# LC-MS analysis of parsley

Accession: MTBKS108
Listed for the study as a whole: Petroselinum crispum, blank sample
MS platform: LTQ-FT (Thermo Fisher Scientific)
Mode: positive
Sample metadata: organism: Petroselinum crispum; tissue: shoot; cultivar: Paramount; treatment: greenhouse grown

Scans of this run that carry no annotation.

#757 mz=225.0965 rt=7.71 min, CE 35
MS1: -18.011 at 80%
peaks = {100.0386: 4, 104.9546: 10, 108.9946: 6, 122.9269: 4, 137.0393: 7, 147.0236: 16, 151.1850: 3, 155.1366: 10, 163.1132: 6, 165.0510: 11, 169.0998: 4, 179.1396: 15, 183.0719: 14, 183.9037: 74, 189.0462: 12, 197.0588: 10, 202.0002: 9, 207.0295: 100, 208.2529: 29, 209.0183: 27, 211.0118: 9}

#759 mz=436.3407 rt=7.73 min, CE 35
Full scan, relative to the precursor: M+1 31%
peaks = {148.9348: 4, 391.0306: 100}

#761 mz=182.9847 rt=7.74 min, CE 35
peaks = {141.9485: 100, 147.0017: 7, 165.0203: 13}

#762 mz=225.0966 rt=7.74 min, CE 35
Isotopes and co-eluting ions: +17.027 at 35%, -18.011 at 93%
peaks = {81.0514: 4, 97.0337: 4, 98.9799: 5, 99.9864: 4, 104.9698: 11, 108.9311: 6, 123.1247: 4, 137.1707: 6, 147.0749: 21, 151.0412: 6, 155.0394: 4, 165.0456: 5, 169.1502: 6, 179.1636: 27, 182.8253: 22, 183.8927: 100, 189.0829: 24, 196.9931: 15, 201.7814: 4, 207.1368: 100, 208.2509: 36, 209.1105: 44}

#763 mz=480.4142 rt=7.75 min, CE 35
peaks = {339.0043: 23, 350.1210: 61, 351.2826: 19, 355.9202: 26, 407.3336: 18, 433.9914: 43, 434.8482: 27, 444.7714: 37, 448.4183: 51, 461.8147: 33, 476.7109: 100}

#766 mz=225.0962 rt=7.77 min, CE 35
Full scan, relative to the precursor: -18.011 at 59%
peaks = {95.0356: 9, 99.9634: 6, 104.9256: 17, 109.0219: 7, 110.9242: 6, 123.0603: 6, 126.9540: 7, 145.0040: 6, 146.9927: 36, 162.9060: 10, 164.9804: 11, 167.0568: 11, 178.9490: 14, 181.1457: 6, 183.1406: 13, 183.9157: 88, 189.1777: 12, 197.1825: 14, 201.8990: 6, 207.1910: 100, 208.0398: 26, 209.0527: 43}

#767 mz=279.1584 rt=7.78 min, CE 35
peaks = {148.8999: 31, 167.0549: 8, 201.0767: 6, 204.9190: 100, 221.2831: 3, 234.9983: 7, 238.0276: 7, 243.1995: 6, 250.9568: 5, 261.1688: 34}

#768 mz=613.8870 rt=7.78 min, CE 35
peaks = {268.1385: 45, 357.3188: 19, 359.2100: 32, 372.1263: 61, 373.0477: 34, 374.1440: 90, 433.3494: 53, 540.8603: 67, 548.6747: 23, 558.6459: 37, 567.7820: 29, 569.5483: 16, 573.1518: 33, 580.1683: 74, 584.7076: 35, 595.3183: 52, 596.0782: 100}

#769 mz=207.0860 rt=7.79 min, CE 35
peaks = {88.8983: 22, 129.0246: 5, 133.0311: 45, 144.9667: 33, 146.8831: 8, 151.0918: 100, 161.0515: 4, 179.0006: 5, 189.1237: 44}

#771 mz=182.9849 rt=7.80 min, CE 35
peaks = {141.8604: 100, 146.9966: 7, 164.9382: 13}

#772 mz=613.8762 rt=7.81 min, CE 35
peaks = {253.1002: 49, 284.0671: 15, 356.4226: 26, 357.2346: 100, 358.0723: 56, 456.8402: 40, 595.7508: 94, 597.6580: 37}

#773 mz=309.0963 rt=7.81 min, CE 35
peaks = {116.9713: 5, 126.9130: 100, 130.9565: 5, 144.9258: 6, 146.9962: 26, 164.9750: 38, 174.8683: 9, 199.0399: 7, 200.9734: 5, 203.0356: 10, 209.0565: 6, 217.0066: 8, 227.1035: 8, 231.1126: 6, 243.0208: 10, 244.9618: 17, 251.2019: 5, 262.8543: 11, 267.3141: 4, 267.9903: 18, 273.1291: 10, 291.0862: 40}

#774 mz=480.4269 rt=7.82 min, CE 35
peaks = {305.6704: 33, 318.9401: 31, 375.2632: 23, 434.0551: 100, 434.8418: 12, 437.4056: 13, 439.3411: 28, 445.2467: 81, 451.7187: 39, 453.8883: 23, 461.7259: 30, 462.8559: 12}

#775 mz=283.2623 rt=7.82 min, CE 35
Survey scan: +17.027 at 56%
peaks = {81.0829: 4, 95.0987: 15, 97.1267: 7, 107.1084: 4, 108.8941: 17, 121.0320: 5, 123.1049: 8, 135.0720: 28, 137.0250: 7, 149.1223: 23, 155.0109: 4, 163.1487: 8, 165.0554: 4, 177.0844: 4, 191.1610: 9, 205.1162: 4, 237.0168: 24, 241.2065: 6, 242.0301: 7, 247.2549: 58, 265.1274: 100, 267.1083: 9}

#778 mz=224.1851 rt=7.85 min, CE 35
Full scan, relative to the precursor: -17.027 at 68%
peaks = {177.9443: 9, 179.8790: 4, 182.9079: 100, 200.7654: 10, 206.9841: 92, 208.1048: 16}

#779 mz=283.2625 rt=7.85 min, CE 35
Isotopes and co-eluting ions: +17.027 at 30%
peaks = {82.9428: 4, 94.9694: 16, 96.9699: 3, 107.0193: 3, 109.0809: 6, 120.9762: 9, 123.1478: 4, 135.0187: 17, 137.0051: 4, 143.0848: 4, 149.0732: 10, 163.1187: 13, 165.1283: 5, 177.1558: 8, 191.1705: 3, 199.1760: 6, 237.0314: 25, 241.3003: 11, 242.1122: 7, 247.2556: 52, 265.1988: 100, 267.1709: 5}

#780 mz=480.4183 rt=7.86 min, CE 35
peaks = {319.0714: 35, 331.9292: 47, 333.9874: 70, 348.8834: 85, 390.9365: 21, 421.0202: 89, 422.3029: 100, 434.6927: 25, 438.9779: 62, 444.9472: 55, 450.1968: 19, 455.8325: 35, 456.5306: 21, 462.2448: 44}

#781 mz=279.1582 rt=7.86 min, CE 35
peaks = {95.0069: 8, 111.0353: 5, 123.0136: 5, 125.0085: 5, 146.8812: 7, 148.9267: 100, 162.9118: 5, 166.9478: 19, 174.9927: 10, 193.0424: 6, 197.0203: 5, 207.1866: 9, 217.0493: 13, 220.2307: 5, 221.0430: 10, 232.9528: 26, 237.0945: 6, 237.9445: 28, 243.2801: 11, 250.8091: 9, 261.0986: 52, 270.2789: 5}

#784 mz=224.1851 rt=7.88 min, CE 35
peaks = {177.9346: 8, 182.8643: 100, 196.1466: 3, 200.8996: 8, 206.0672: 7, 207.0623: 83, 208.0892: 18}

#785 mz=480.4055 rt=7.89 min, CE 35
peaks = {231.0565: 49, 298.1324: 20, 394.8676: 51, 420.1069: 41, 420.9999: 100, 435.1485: 57, 435.9336: 23, 437.0829: 36, 448.7237: 41, 455.7679: 16, 457.4967: 26, 462.9740: 78}

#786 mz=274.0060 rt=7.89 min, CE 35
peaks = {94.0694: 5, 98.8817: 6, 118.8751: 4, 150.0661: 6, 167.9096: 4, 184.1106: 6, 189.1333: 4, 200.1178: 5, 204.1792: 6, 209.9429: 23, 218.1820: 17, 226.2034: 9, 227.9967: 54, 229.8350: 11, 232.2724: 6, 233.0693: 50, 244.2604: 3, 246.0805: 22, 254.7935: 50, 256.0248: 100, 256.8610: 22, 259.0064: 10}

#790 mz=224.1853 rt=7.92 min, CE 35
peaks = {178.0052: 7, 182.9314: 100, 200.7855: 7, 206.2170: 6, 207.0553: 75, 208.0635: 17}

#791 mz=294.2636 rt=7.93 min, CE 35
peaks = {172.8899: 3, 249.0351: 100, 252.9623: 6, 276.0208: 6}

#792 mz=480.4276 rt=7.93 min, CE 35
peaks = {280.7939: 16, 327.9575: 35, 351.9561: 22, 382.1456: 15, 406.7710: 43, 444.0093: 30, 457.1053: 34, 457.7144: 22, 462.1057: 27, 463.4458: 22, 471.3690: 100}

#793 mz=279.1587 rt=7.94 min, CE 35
peaks = {149.0148: 33, 167.0312: 15, 201.1137: 3, 204.7796: 100, 220.0454: 7, 223.0269: 5, 233.0454: 13, 235.2109: 8, 236.2058: 4, 237.0829: 8, 237.8466: 13, 243.2476: 4, 261.0296: 27, 264.1629: 3}

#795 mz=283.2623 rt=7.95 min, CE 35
peaks = {80.9202: 6, 92.9027: 6, 94.9985: 29, 96.9962: 7, 107.1296: 7, 109.0545: 22, 111.0202: 8, 121.0836: 15, 123.1463: 8, 135.0323: 16, 149.1404: 19, 151.0925: 8, 163.0343: 8, 164.9920: 8, 177.1298: 8, 236.9907: 20, 241.2232: 6, 242.0251: 21, 247.2270: 46, 265.1530: 100, 267.0647: 17, 268.0328: 5}

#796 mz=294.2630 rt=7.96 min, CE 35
peaks = {249.0284: 100, 275.9314: 4}

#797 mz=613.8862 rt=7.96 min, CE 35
peaks = {314.3246: 58, 341.0853: 70, 357.0667: 83, 500.9637: 57, 597.5407: 100}

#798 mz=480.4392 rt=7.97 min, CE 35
peaks = {261.9479: 16, 267.9695: 46, 281.0446: 56, 316.9499: 21, 318.2894: 32, 332.0098: 39, 356.1357: 32, 368.1594: 19, 381.9171: 29, 394.1413: 32, 395.0836: 16, 433.9859: 37, 435.0000: 39, 438.9372: 53, 439.9626: 54, 461.8752: 100, 463.3232: 62}

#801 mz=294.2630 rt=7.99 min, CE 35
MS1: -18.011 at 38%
peaks = {249.1465: 100, 252.9205: 4, 276.0690: 6}

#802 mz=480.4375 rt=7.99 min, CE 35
peaks = {195.8551: 36, 237.8467: 24, 318.1049: 61, 334.8166: 33, 381.3103: 21, 390.9769: 21, 420.8879: 63, 434.1007: 99, 435.0228: 78, 438.7337: 92, 439.7707: 26, 462.0332: 100, 463.2200: 68}

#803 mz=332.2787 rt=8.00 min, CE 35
peaks = {123.1235: 12, 127.0246: 8, 173.8595: 17, 183.0788: 28, 226.9378: 15, 228.9862: 30, 254.0960: 17, 269.1596: 38, 272.2902: 9, 272.9118: 36, 278.9694: 12, 286.0867: 76, 287.1522: 82, 288.2288: 7, 289.7714: 18, 290.9392: 100, 292.7865: 11, 296.2010: 28, 313.6926: 95, 314.3149: 85, 315.1950: 37, 323.0026: 19}

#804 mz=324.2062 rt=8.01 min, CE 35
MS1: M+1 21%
peaks = {268.1566: 42, 269.1482: 100, 307.2159: 4}

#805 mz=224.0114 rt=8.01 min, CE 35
peaks = {152.9227: 3, 164.8801: 4, 182.8819: 100, 200.8673: 6, 206.0469: 7, 207.0701: 48, 208.1273: 19}

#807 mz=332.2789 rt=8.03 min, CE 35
peaks = {184.0336: 4, 227.2599: 3, 231.8351: 9, 252.9211: 16, 254.1289: 20, 256.1115: 13, 270.2160: 6, 272.2190: 8, 272.9211: 5, 281.0925: 3, 286.9387: 7, 290.8683: 44, 291.9862: 4, 304.1969: 5, 307.0197: 5, 313.8118: 100, 314.9256: 10}

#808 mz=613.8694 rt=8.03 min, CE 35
peaks = {269.1147: 24, 358.1591: 16, 484.2790: 25, 503.1684: 13, 508.0256: 24, 568.2186: 28, 577.9409: 44, 595.5458: 61, 605.0276: 100}

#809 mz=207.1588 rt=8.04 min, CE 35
peaks = {89.0021: 20, 128.9682: 9, 133.0092: 50, 145.0281: 29, 147.0042: 6, 151.0437: 100, 161.0181: 3, 165.9282: 4, 189.0352: 39}

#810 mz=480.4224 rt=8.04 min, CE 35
peaks = {191.2423: 13, 201.0351: 32, 292.9286: 20, 384.0320: 10, 393.0118: 29, 400.3034: 13, 416.9135: 14, 419.7994: 48, 421.2392: 100, 431.8445: 35, 433.9856: 18, 443.9120: 22, 462.2647: 15}

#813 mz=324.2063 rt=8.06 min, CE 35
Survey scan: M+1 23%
peaks = {268.1403: 100}

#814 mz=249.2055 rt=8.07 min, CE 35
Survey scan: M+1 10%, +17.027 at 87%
peaks = {114.8902: 23, 116.8811: 14, 172.9906: 100, 174.9728: 9, 230.8511: 12}

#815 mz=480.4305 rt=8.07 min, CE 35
peaks = {225.9346: 17, 392.8380: 11, 403.9350: 10, 406.7338: 10, 434.7148: 7, 438.4535: 13, 461.9386: 13, 471.2430: 100}

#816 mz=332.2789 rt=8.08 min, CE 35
peaks = {174.8060: 3, 217.8998: 25, 220.0831: 3, 223.2497: 8, 227.0464: 15, 240.9728: 6, 252.2752: 4, 254.0507: 7, 256.0868: 11, 268.9355: 28, 286.2902: 9, 287.1354: 16, 288.8699: 3, 290.8268: 28, 291.9440: 14, 296.0176: 8, 297.0258: 8, 304.2270: 7, 313.8860: 100}

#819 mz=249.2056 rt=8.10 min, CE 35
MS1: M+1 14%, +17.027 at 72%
peaks = {100.9130: 7, 114.8938: 33, 116.8545: 13, 172.9207: 100, 174.9918: 8, 203.1204: 4, 230.9908: 11}

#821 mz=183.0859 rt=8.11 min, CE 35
peaks = {141.9621: 100, 147.0078: 9, 164.9438: 17}

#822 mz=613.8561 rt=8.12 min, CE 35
peaks = {267.2314: 57, 339.1667: 63, 357.3400: 84, 444.8584: 59, 569.6193: 100, 597.2566: 73}

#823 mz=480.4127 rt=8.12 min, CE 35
peaks = {199.1535: 20, 318.0871: 44, 359.0364: 18, 366.8943: 40, 384.2657: 26, 384.9588: 14, 433.9754: 57, 437.0432: 28, 438.9147: 41, 461.9028: 100}

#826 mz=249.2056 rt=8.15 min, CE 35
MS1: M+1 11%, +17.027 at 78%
peaks = {100.9368: 7, 114.8804: 31, 116.9993: 13, 172.9550: 100, 174.9755: 9, 203.1373: 4, 231.0451: 14}

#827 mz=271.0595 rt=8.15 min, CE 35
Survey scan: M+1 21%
peaks = {109.0918: 7, 119.0324: 10, 120.9685: 7, 144.9110: 9, 147.0983: 6, 152.9258: 100, 187.0999: 5, 189.1874: 7, 193.0925: 4, 203.0927: 77, 211.0109: 13, 211.8833: 9, 214.9588: 6, 217.1733: 4, 224.8948: 20, 228.1870: 4, 229.0744: 49, 230.0261: 22, 235.2308: 14, 243.1522: 15, 252.1979: 31, 253.2141: 71}

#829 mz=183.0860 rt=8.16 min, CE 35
peaks = {141.8591: 100, 146.9607: 8, 164.9752: 18}

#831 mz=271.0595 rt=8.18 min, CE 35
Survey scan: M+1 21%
peaks = {108.8442: 3, 118.9829: 5, 120.9729: 6, 144.9203: 8, 146.9658: 5, 153.0015: 100, 154.0456: 10, 158.1246: 6, 158.8926: 3, 163.0714: 8, 173.7997: 4, 203.0022: 61, 211.0172: 13, 211.9702: 11, 215.2460: 6, 225.0968: 24, 229.0264: 25, 229.9836: 19, 235.2806: 14, 243.0807: 20, 252.9527: 66}

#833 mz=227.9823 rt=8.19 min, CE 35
peaks = {186.9500: 100, 210.0844: 4}

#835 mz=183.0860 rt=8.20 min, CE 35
peaks = {141.9693: 100, 146.9057: 9, 165.0127: 17}

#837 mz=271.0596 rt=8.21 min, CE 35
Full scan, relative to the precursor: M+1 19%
peaks = {119.0720: 4, 120.9019: 9, 134.8391: 3, 144.9458: 11, 152.9423: 100, 153.9412: 5, 155.0164: 4, 161.1476: 5, 163.1767: 4, 172.9547: 6, 177.2274: 3, 185.1436: 9, 187.1661: 5, 203.1061: 56, 211.0811: 8, 212.0440: 14, 225.0195: 17, 229.1149: 19, 230.0630: 18, 235.1067: 10, 242.7285: 7, 253.1813: 56}

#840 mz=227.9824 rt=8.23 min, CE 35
peaks = {186.9267: 100, 210.0509: 4}

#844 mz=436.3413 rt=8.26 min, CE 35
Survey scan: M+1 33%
peaks = {390.9185: 100}

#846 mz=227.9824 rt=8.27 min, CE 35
peaks = {186.8557: 100, 209.1529: 4, 210.1517: 4}

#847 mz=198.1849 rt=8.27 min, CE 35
peaks = {66.9184: 19, 68.9427: 60, 72.0448: 27, 78.9223: 26, 80.9587: 55, 83.0166: 100, 84.9865: 17, 85.9358: 19, 92.8806: 57, 94.9883: 54, 97.0441: 96, 99.9055: 38, 107.0164: 74, 111.0409: 42, 114.0692: 49, 121.0411: 58, 125.0804: 28, 128.1249: 24, 135.0428: 18, 156.8792: 20, 163.1855: 17, 180.1004: 30}

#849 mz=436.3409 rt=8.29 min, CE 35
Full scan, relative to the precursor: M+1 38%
peaks = {148.9978: 4, 390.9197: 100}

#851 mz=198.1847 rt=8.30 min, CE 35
peaks = {67.0386: 17, 68.9653: 50, 71.9343: 16, 78.9408: 31, 80.9861: 59, 82.9966: 100, 85.9958: 27, 92.9252: 59, 94.9563: 53, 97.0404: 93, 100.0165: 39, 106.9359: 60, 111.0066: 45, 113.9412: 38, 121.0204: 62, 123.0393: 13, 125.0134: 20, 128.0667: 35, 156.0969: 20, 156.8623: 16, 163.0828: 15, 180.0449: 30}

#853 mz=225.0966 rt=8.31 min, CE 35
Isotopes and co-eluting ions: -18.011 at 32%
peaks = {105.0034: 17, 109.0714: 5, 122.8907: 3, 137.0060: 7, 146.9709: 16, 149.1139: 3, 150.9576: 7, 155.0002: 5, 161.0343: 4, 164.9118: 11, 167.2185: 4, 169.1307: 6, 179.0685: 18, 180.0928: 6, 183.0010: 23, 183.9879: 66, 188.9738: 11, 197.0359: 12, 207.0205: 100, 208.1033: 27, 209.0154: 39, 210.0584: 6}

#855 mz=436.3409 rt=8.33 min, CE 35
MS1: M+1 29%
peaks = {390.9754: 100}

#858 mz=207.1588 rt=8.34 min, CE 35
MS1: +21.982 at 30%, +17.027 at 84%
peaks = {88.9307: 16, 128.9483: 6, 132.9559: 57, 145.0480: 30, 146.9969: 6, 150.9952: 100, 179.1195: 4, 189.0846: 34}

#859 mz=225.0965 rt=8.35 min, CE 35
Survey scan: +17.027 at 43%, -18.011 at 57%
peaks = {95.0335: 5, 100.0731: 7, 104.9705: 19, 108.9423: 10, 123.1494: 4, 137.1235: 9, 142.8801: 9, 147.0228: 20, 154.0583: 3, 157.2052: 3, 161.1275: 8, 162.9953: 4, 165.0094: 13, 169.1461: 4, 179.0404: 23, 183.9318: 86, 189.0534: 16, 197.1830: 11, 206.9595: 100, 208.1195: 36, 209.0808: 29, 210.9608: 11}
